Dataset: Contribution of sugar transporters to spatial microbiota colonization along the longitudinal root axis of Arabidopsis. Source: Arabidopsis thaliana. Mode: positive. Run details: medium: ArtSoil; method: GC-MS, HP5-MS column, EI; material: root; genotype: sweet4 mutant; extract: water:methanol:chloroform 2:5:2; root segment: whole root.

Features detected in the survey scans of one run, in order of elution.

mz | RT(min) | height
404.2 | 14.64 | 2.6e3
429.2 | 14.64 | 7.6e3
146.1 | 14.65 | 3.1e3
160.0 | 14.65 | 6.0e3
236.0 | 14.68 | 3.5e3
435.2 | 14.69 | 2.2e3
295.1 | 14.70 | 1.5e4
271.1 | 14.70 | 4.8e3
361.1 | 14.70 | 3.1e3
369.1 | 14.70 | 2.0e3
146.1 | 14.70 | 1.2e4
377.2 | 14.70 | 1.1e4
169.0 | 14.70 | 9.2e3
290.1 | 14.70 | 7.3e3
178.0 | 14.70 | 3.9e3
273.0 | 14.70 | 2.3e3
287.1 | 14.70 | 5.0e3
255.1 | 14.70 | 2.2e3
289.1 | 14.70 | 2.2e3
155.0 | 14.74 | 5.7e3
236.1 | 14.74 | 4.1e3
379.2 | 14.74 | 3.0e3
81.0 | 14.74 | 2.9e3
126.0 | 14.75 | 7.1e3
151.0 | 14.75 | 6.3e3
70.0 | 14.75 | 5.3e3
433.2 | 14.75 | 4.9e3
350.1 | 14.75 | 4.3e3
140.0 | 14.75 | 3.8e3
128.1 | 14.75 | 1.8e4
116.1 | 14.75 | 1.7e4
202.1 | 14.75 | 1.7e4
115.0 | 14.75 | 1.6e4
265.1 | 14.75 | 1.4e4
304.1 | 14.75 | 1.1e4
113.0 | 14.75 | 1.0e4
144.0 | 14.75 | 8.8e3
99.0 | 14.75 | 8.4e3
87.0 | 14.75 | 7.8e3
86.0 | 14.75 | 7.7e3
